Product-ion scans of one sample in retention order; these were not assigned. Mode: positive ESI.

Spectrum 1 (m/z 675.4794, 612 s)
284.2569  999 / 285.2601  188 / 298.2187  189 / 316.2294  524 / 317.2313  91 / 326.2680  225 / 358.2392  179 / 615.4561  191 / 616.4603  73 / 675.4788  552

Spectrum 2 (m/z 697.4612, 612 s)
284.2585  75 / 306.1951  56 / 306.2363  83 / 415.2227  45 / 637.4390  706 / 637.5626  47 / 637.6494  58 / 638.4442  307 / 639.4369  125 / 697.4631  999

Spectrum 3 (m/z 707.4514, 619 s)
284.2570  201 / 298.2166  235 / 316.2290  785 / 317.2354  187 / 318.2298  137 / 330.1917  219 / 358.2409  197 / 647.4274  241 / 648.4396  192 / 707.4511  999

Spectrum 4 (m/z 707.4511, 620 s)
211.2029  107 / 284.2571  255 / 298.2194  166 / 316.2292  999 / 317.2317  163 / 318.2309  118 / 330.1906  154 / 358.2378  229 / 647.4283  155 / 707.4500  740

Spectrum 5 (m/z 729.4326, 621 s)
276.2308  224 / 320.2011  104 / 338.2087  103 / 348.2473  128 / 372.2002  185 / 413.2161  87 / 414.2090  131 / 669.4134  502 / 670.4112  252 / 729.4344  999

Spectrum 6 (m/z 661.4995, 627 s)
108.0456  261 / 109.1008  160 / 284.2582  895 / 312.2885  560 / 316.2279  785 / 317.2323  191 / 344.2614  882 / 345.2653  331 / 643.4802  169 / 661.4990  999

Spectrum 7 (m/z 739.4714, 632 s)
266.2453  43 / 276.2289  50 / 326.2691  73 / 619.4312  673 / 620.4308  146 / 621.4311  122 / 679.4509  373 / 680.4547  235 / 681.4471  92 / 739.4726  999

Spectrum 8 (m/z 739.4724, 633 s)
326.2691  52 / 348.2455  53 / 414.2081  37 / 619.4272  530 / 620.4307  243 / 621.4311  117 / 679.4486  245 / 680.4583  155 / 681.4471  46 / 739.4705  999

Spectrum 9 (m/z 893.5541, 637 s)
538.2319  46 / 539.2407  999 / 540.2418  335 / 541.2394  77 / 542.2722  76 / 583.2425  54 / 593.2711  76 / 610.2704  56 / 615.2608  80 / 893.5559  288

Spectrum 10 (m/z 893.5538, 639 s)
219.0998  52 / 539.1274  49 / 539.2415  999 / 540.2450  485 / 541.2468  114 / 570.2720  65 / 611.2674  62 / 615.2552  107 / 616.2718  49 / 893.5555  250

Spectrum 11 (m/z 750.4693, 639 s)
298.2199  999 / 300.2165  225 / 316.2280  438 / 326.2676  247 / 330.1924  385 / 358.2405  796 / 359.2432  264 / 689.4402  546 / 690.4414  440 / 750.4605  653

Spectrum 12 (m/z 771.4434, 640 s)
276.2273  163 / 320.1997  134 / 348.2516  162 / 413.2018  130 / 414.2079  390 / 651.4031  354 / 652.4011  173 / 711.4235  261 / 712.4249  154 / 771.4429  999

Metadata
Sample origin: Alcyonacea (coral)
Instrument: maXis 4G
Preparation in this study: Extracts analysed on a maXis 4G Q-TOF mass spectrometer.
Run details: material: coral extract; method: maXis 4G, LC-MS/MS
Title: SIO coral
